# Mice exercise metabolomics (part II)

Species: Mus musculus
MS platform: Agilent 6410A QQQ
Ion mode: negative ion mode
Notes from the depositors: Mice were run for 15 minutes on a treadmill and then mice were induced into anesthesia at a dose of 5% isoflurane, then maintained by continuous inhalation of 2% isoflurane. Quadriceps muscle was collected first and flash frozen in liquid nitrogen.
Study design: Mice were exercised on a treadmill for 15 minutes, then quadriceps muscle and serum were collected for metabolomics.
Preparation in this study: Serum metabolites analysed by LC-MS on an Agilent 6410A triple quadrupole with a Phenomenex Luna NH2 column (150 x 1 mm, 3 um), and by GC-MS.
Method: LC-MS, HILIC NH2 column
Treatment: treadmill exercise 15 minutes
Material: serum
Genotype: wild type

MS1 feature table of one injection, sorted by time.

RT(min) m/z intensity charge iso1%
10.07 275.094 3.4e3 - -
10.07 364.130 2.1e3 - -
10.07 315.111 1.1e3 - -
10.07 58.032 9.5e2 - -
10.09 171.028 3.6e3 - -
10.09 837.257 1.4e3 - -
10.09 1042.405 1.3e3 1 51
10.09 1167.440 9.3e2 - -
10.10 648.216 2.4e3 - -
10.10 277.088 1.3e3 - -
10.12 906.339 1.5e3 1 29
10.12 167.014 1.1e3 - -
10.14 178.098 2.3e3 - -
10.14 575.152 2.2e3 1 31
10.14 910.320 1.2e3 - -
10.14 409.085 1.1e3 - -
10.14 242.123 1.0e3 - -
10.14 713.492 8.5e2 - -
10.15 199.036 1.5e3 - -
10.15 309.082 1.3e3 - -
10.17 905.337 2.9e3 - -
10.17 823.282 2.6e3 1 38
10.17 1083.387 2.4e3 1 47
10.17 137.035 1.2e3 - -
10.17 279.065 9.5e2 - -
10.17 180.989 8.2e2 - -
10.19 373.110 1.3e3 - -
10.19 577.152 1.0e3 - -
10.20 822.286 2.7e3 - -
10.20 199.039 1.2e3 - -
10.20 262.096 9.5e2 - -
10.20 1141.344 8.6e2 - -
10.22 160.062 3.2e3 - -
10.22 665.215 1.6e3 1 31
10.22 523.200 1.0e3 - -
10.24 323.098 3.2e3 - -
10.24 879.241 2.0e3 1 33
10.24 268.087 1.6e3 - -
10.24 937.201 8.4e2 - -
10.25 677.092 1.9e3 - -
